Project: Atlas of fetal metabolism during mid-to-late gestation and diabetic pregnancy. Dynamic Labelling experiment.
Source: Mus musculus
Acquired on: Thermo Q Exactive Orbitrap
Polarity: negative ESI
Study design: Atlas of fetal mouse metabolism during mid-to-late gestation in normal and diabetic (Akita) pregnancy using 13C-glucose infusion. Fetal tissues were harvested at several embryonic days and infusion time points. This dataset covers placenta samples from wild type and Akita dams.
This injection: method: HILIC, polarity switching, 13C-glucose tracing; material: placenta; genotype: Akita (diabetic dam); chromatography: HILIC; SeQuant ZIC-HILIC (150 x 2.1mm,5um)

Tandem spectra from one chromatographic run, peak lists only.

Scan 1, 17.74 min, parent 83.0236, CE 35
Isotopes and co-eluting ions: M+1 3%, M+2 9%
65.013[2%],
72.055[1%],
83.024[100%]

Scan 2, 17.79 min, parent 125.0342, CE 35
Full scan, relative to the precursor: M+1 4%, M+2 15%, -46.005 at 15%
52.963[8%],
65.997[34%],
67.029[36%],
69.033[11%],
79.956[12%],
94.979[18%],
125.034[100%]

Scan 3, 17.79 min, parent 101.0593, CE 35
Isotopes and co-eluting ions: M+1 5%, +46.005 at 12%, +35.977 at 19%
59.012[100%],
67.087[73%],
69.773[80%],
73.091[73%]

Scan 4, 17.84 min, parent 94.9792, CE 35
76.969[100%],
94.979[41%]

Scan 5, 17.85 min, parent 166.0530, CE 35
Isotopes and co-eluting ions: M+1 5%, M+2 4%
79.956[37%],
80.964[3%],
166.053[100%]

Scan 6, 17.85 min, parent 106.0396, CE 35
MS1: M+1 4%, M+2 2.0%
64.018[9%],
65.013[20%],
65.997[1%],
79.029[1%],
106.040[100%]

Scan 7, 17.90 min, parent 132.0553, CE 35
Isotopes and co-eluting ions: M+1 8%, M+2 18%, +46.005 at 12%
65.013[83%],
65.997[25%],
80.964[21%],
81.044[19%],
82.039[23%],
91.029[91%],
92.013[17%],
92.024[16%],
92.032[26%],
105.044[21%],
106.040[92%],
107.024[41%],
115.002[30%],
115.919[100%]

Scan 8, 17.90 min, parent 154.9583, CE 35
76.968[2%],
136.937[1%],
136.948[2%],
154.958[100%]

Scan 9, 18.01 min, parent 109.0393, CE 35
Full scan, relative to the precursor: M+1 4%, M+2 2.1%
65.955[10%],
65.997[11%],
67.017[21%],
67.029[21%],
68.013[100%],
83.049[14%]

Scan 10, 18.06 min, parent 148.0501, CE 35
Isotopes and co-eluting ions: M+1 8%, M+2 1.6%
65.013[26%],
65.997[39%],
67.029[40%],
81.044[47%],
106.039[100%],
107.023[19%],
107.049[29%],
108.019[31%],
108.055[37%],
109.039[27%],
122.035[30%]

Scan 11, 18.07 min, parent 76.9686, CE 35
58.970[2%],
59.966[1%],
59.984[1%],
76.969[100%]

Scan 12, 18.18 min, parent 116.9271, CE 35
60.992[3%],
73.028[9%],
90.008[6%],
94.992[5%],
99.008[1%],
99.924[23%],
116.927[100%]

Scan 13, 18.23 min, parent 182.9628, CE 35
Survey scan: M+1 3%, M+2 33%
76.996[11%],
112.960[100%],
112.984[13%],
156.055[24%]

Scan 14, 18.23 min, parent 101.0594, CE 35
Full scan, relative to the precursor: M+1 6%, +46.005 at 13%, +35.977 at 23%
55.004[1%],
56.994[5%],
60.992[4%],
101.059[100%]

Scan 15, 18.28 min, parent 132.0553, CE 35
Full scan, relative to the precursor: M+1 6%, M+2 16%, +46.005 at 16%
65.013[65%],
65.962[9%],
65.997[22%],
67.029[17%],
71.012[17%],
80.964[16%],
82.039[21%],
91.029[88%],
92.013[11%],
92.024[22%],
106.040[79%],
107.023[37%],
115.002[31%],
115.919[100%]

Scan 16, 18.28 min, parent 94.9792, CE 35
76.969[100%],
94.979[40%]

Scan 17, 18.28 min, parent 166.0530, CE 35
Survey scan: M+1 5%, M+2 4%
68.994[2%],
79.956[37%],
80.964[3%],
166.053[100%]

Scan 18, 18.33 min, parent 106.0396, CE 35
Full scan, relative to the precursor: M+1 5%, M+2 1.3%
64.018[8%],
65.013[20%],
65.997[1%],
79.029[1%],
106.040[100%]

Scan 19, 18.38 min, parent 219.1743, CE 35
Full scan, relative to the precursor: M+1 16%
219.174[100%]

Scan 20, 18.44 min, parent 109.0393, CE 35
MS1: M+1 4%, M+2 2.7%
65.997[11%],
67.017[12%],
67.029[13%],
68.013[100%],
83.049[17%],
84.044[11%]

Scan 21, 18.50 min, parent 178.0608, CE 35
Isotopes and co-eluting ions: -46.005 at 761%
56.994[52%],
79.956[68%],
87.007[61%],
122.966[78%],
140.977[100%]

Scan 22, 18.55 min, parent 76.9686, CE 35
58.970[2%],
59.966[1%],
59.984[1%],
76.969[100%]

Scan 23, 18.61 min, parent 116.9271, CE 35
60.991[3%],
73.028[13%],
90.008[7%],
94.992[5%],
99.007[1%],
99.924[24%],
100.924[2%],
116.927[100%]

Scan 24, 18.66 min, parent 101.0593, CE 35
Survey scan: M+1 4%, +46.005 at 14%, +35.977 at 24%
59.012[100%],
86.209[70%],
91.176[82%]

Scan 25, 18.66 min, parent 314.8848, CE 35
274.892[10%],
296.874[91%],
314.884[100%]

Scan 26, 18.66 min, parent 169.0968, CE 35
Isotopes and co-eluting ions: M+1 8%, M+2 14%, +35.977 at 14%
71.012[6%],
98.023[3%],
125.095[9%],
136.118[3%],
142.039[6%],
169.097[100%]

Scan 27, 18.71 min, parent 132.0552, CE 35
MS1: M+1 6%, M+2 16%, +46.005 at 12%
65.013[83%],
65.997[19%],
80.964[16%],
81.044[15%],
82.040[19%],
91.029[95%],
92.024[24%],
92.032[23%],
105.044[20%],
106.039[69%],
106.047[18%],
107.023[25%],
115.002[25%],
115.919[100%]

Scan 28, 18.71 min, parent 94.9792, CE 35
76.969[100%],
94.979[42%]

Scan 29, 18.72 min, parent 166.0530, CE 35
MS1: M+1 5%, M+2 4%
79.956[36%],
80.964[3%],
166.053[100%]

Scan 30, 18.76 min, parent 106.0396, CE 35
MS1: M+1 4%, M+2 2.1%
64.018[8%],
65.013[21%],
65.997[2%],
79.029[1%],
106.040[100%]

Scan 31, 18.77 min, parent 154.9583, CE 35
76.968[2%],
136.947[3%],
136.990[1%],
154.958[100%]

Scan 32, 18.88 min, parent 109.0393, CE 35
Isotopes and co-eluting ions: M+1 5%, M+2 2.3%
65.997[8%],
67.017[8%],
67.029[12%],
68.013[100%],
83.023[8%],
83.049[10%],
84.007[8%],
85.946[7%],
96.032[8%],
96.958[7%]

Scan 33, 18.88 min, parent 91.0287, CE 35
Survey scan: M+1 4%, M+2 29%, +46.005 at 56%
64.018[5%],
65.013[8%],
74.989[48%],
75.961[6%],
91.029[100%]

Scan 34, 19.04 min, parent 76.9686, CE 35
58.970[2%],
59.966[1%],
59.984[1%],
76.969[100%]

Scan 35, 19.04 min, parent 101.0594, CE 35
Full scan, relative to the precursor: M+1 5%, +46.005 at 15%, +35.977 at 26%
56.994[6%],
60.991[4%],
63.959[1%],
73.039[1%],
101.059[100%]

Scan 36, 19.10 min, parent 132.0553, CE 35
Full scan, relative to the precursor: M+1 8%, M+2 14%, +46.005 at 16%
65.013[80%],
65.997[24%],
67.029[21%],
80.964[15%],
82.040[20%],
91.029[100%],
92.012[19%],
92.024[15%],
92.032[15%],
105.045[23%],
106.040[74%],
107.024[28%],
115.002[26%],
115.919[69%]

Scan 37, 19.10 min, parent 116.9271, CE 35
60.992[2%],
73.028[11%],
90.008[9%],
94.992[7%],
99.007[1%],
99.924[24%],
100.924[1%],
116.927[100%]

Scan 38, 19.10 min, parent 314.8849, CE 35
274.892[9%],
296.874[97%],
314.884[100%]

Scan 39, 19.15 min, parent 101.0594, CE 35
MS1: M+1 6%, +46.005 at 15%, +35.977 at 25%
60.488[76%],
64.297[100%],
68.932[76%],
70.683[90%],
72.676[88%],
75.125[89%],
94.485[89%]

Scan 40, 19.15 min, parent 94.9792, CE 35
76.969[100%],
94.979[41%]

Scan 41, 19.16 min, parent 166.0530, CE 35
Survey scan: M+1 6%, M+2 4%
79.956[35%],
80.964[3%],
166.053[100%]

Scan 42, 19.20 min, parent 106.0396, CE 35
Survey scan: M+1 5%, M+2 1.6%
64.018[8%],
65.013[22%],
65.997[2%],
79.028[1%],
106.039[100%]

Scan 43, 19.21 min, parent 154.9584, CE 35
76.969[1%],
136.947[2%],
154.958[100%]

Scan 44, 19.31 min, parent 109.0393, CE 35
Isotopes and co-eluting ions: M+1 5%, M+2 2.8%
67.017[20%],
68.013[100%],
83.012[9%],
83.023[15%],
84.008[8%],
88.982[7%]

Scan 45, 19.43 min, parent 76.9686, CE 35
58.970[2%],
59.966[1%],
59.984[1%],
76.968[100%]

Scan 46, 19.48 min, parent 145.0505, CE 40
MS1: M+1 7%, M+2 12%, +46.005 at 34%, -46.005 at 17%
65.013[100%],
65.997[38%],
67.029[20%],
79.029[18%],
82.039[25%],
85.028[32%],
87.007[30%],
91.028[17%],
105.044[82%],
106.039[89%],
106.046[17%],
120.019[22%],
120.055[44%],
121.039[59%]

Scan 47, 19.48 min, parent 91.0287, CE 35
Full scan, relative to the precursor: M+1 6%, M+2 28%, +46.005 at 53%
64.018[4%],
65.013[8%],
74.989[43%],
75.961[7%],
91.029[100%]

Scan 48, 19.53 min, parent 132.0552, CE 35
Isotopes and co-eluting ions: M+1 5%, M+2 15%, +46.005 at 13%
64.018[20%],
65.013[82%],
65.997[25%],
67.029[18%],
71.012[16%],
80.964[21%],
82.039[24%],
91.029[100%],
92.024[18%],
92.032[18%],
106.039[83%],
107.023[58%],
115.002[22%],
115.919[64%]

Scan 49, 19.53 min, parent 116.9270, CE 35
60.992[3%],
65.013[1%],
72.968[2%],
73.028[11%],
90.008[10%],
94.992[6%],
99.924[21%],
100.924[2%],
116.927[100%]

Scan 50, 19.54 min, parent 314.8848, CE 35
274.892[11%],
296.874[95%],
314.885[100%]

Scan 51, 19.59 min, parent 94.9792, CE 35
76.969[100%],
94.979[42%]

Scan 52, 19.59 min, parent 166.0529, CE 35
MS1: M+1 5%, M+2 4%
79.956[38%],
80.964[3%],
166.053[100%]

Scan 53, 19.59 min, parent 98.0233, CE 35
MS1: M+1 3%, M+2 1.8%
68.994[4%],
70.028[3%],
77.968[2%],
98.023[100%]

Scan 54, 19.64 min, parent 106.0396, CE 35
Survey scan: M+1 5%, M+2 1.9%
64.018[9%],
65.013[20%],
65.997[2%],
79.029[1%],
106.039[100%]

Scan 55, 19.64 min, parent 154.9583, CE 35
76.969[1%],
136.948[2%],
154.958[100%]

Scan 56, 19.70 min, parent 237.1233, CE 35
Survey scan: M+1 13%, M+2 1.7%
60.031[1%],
96.950[1%],
193.133[18%],
237.123[100%]

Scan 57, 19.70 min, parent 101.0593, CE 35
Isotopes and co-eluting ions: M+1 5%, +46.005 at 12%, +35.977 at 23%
56.994[6%],
60.992[4%],
73.039[2%],
101.059[100%]

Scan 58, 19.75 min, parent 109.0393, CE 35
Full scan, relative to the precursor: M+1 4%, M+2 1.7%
67.018[9%],
67.028[10%],
68.013[100%],
83.012[8%],
83.049[8%]

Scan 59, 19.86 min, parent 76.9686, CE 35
58.970[2%],
59.966[1%],
59.984[2%],
76.969[100%]

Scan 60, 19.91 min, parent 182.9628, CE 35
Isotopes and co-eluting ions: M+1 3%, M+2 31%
99.072[9%],
112.960[100%],
112.983[18%],
156.056[19%]

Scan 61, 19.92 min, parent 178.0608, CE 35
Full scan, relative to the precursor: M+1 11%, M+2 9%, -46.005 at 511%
50.928[46%],
58.028[55%],
66.953[57%],
82.039[86%],
83.023[88%],
83.896[59%],
95.024[72%],
140.977[76%],
152.044[67%],
156.954[100%]

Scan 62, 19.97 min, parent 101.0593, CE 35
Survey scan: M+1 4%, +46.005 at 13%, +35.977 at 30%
68.577[62%],
91.174[100%]

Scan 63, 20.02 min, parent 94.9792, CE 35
76.969[100%],
94.979[42%]

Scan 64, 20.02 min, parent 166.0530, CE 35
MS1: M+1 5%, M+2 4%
79.956[39%],
80.964[3%],
166.053[100%]

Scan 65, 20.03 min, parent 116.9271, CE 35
60.991[3%],
72.968[1%],
73.028[15%],
83.042[1%],
90.008[10%],
94.992[6%],
99.007[1%],
99.924[20%],
116.927[100%]

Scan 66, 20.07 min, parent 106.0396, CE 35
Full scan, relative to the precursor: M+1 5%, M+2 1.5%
64.018[8%],
65.013[20%],
65.997[2%],
79.029[1%],
106.040[100%]

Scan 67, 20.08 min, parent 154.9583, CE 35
76.969[1%],
80.964[1%],
136.948[2%],
154.958[100%]

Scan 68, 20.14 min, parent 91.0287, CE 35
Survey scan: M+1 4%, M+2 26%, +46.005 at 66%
64.018[5%],
65.013[11%],
74.989[39%],
75.961[6%],
91.029[100%]

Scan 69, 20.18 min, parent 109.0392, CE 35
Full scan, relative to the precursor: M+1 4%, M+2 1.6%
58.028[9%],
65.997[13%],
67.017[7%],
67.029[6%],
68.013[100%],
68.996[6%],
70.028[8%],
83.012[6%],
83.023[8%],
83.049[11%],
96.032[8%]

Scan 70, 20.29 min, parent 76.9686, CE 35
58.970[3%],
59.966[1%],
59.984[2%],
76.969[100%]

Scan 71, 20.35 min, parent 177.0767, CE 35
65.998[66%],
82.040[88%],
83.023[100%],
87.007[74%],
109.039[85%]

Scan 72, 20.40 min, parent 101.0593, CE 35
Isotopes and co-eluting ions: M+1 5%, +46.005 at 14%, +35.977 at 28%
57.033[60%],
57.068[63%],
59.012[94%],
91.175[100%]

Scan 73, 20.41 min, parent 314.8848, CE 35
274.892[10%],
296.874[100%],
314.884[98%]

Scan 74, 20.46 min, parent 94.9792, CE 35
76.969[100%],
94.979[40%]

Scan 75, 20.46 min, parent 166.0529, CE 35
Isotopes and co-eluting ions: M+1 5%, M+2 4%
79.956[39%],
80.964[3%],
166.053[100%]

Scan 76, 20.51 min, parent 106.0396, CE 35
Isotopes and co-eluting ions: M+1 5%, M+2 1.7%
64.018[9%],
65.013[20%],
65.997[2%],
79.029[2%],
106.040[100%]

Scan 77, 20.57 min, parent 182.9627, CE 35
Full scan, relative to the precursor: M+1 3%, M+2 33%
64.893[10%],
112.960[100%],
143.046[14%],
156.055[13%]

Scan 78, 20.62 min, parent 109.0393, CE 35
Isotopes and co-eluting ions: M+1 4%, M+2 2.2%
65.997[11%],
67.029[9%],
68.013[100%],
83.049[8%]

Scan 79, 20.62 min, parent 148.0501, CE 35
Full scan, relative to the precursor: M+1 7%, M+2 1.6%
65.013[43%],
65.997[52%],
67.029[33%],
68.013[21%],
81.044[43%],
92.024[23%],
106.040[100%],
107.023[33%],
108.055[55%],
109.039[34%],
121.051[23%],
122.024[29%],
122.035[57%],
123.019[31%]

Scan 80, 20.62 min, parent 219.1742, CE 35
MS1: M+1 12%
124.115[1%],
219.174[100%]

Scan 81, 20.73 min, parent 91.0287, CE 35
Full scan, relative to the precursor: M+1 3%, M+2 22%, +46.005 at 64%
64.018[5%],
65.013[10%],
74.989[35%],
75.961[5%],
91.029[100%]

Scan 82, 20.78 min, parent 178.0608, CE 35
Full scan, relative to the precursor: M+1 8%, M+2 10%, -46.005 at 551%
79.956[72%],
82.039[100%],
94.991[67%],
108.038[54%],
109.039[78%],
121.040[54%],
121.049[68%],
122.046[56%],
122.966[91%],
127.025[60%],
128.082[59%],
143.127[66%]

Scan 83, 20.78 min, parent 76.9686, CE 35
58.970[3%],
59.966[1%],
59.984[2%],
76.969[100%]

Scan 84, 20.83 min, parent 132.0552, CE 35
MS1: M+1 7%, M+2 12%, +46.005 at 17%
64.018[25%],
65.013[82%],
65.997[35%],
67.029[22%],
82.039[32%],
91.029[88%],
92.013[21%],
92.024[29%],
92.032[27%],
105.044[22%],
106.040[100%],
107.023[54%],
115.002[27%],
115.919[38%]

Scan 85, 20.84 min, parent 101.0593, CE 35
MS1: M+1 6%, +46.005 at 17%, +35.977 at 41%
56.994[4%],
58.028[1%],
59.919[1%],
60.992[4%],
63.096[1%],
73.039[1%],
83.024[1%],
101.059[100%]

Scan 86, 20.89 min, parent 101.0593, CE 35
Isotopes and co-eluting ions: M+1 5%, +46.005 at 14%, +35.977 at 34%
59.012[100%],
89.203[89%]

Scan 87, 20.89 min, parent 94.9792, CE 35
76.969[100%],
94.979[40%]

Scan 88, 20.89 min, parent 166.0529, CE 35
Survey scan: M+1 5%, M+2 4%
79.956[36%],
80.964[3%],
166.053[100%]

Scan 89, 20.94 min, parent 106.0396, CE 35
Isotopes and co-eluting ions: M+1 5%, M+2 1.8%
64.018[9%],
65.013[20%],
65.997[2%],
79.029[2%],
106.040[100%]

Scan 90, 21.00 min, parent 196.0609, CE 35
67.885[19%],
69.070[16%],
107.995[18%],
111.952[19%],
177.089[21%],
177.894[100%],
178.891[35%],
196.062[65%]

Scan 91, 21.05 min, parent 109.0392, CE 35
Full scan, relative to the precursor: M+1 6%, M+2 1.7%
58.028[6%],
65.997[6%],
66.980[5%],
67.029[10%],
68.013[100%],
69.044[6%],
83.023[10%],
83.048[5%],
90.987[5%]
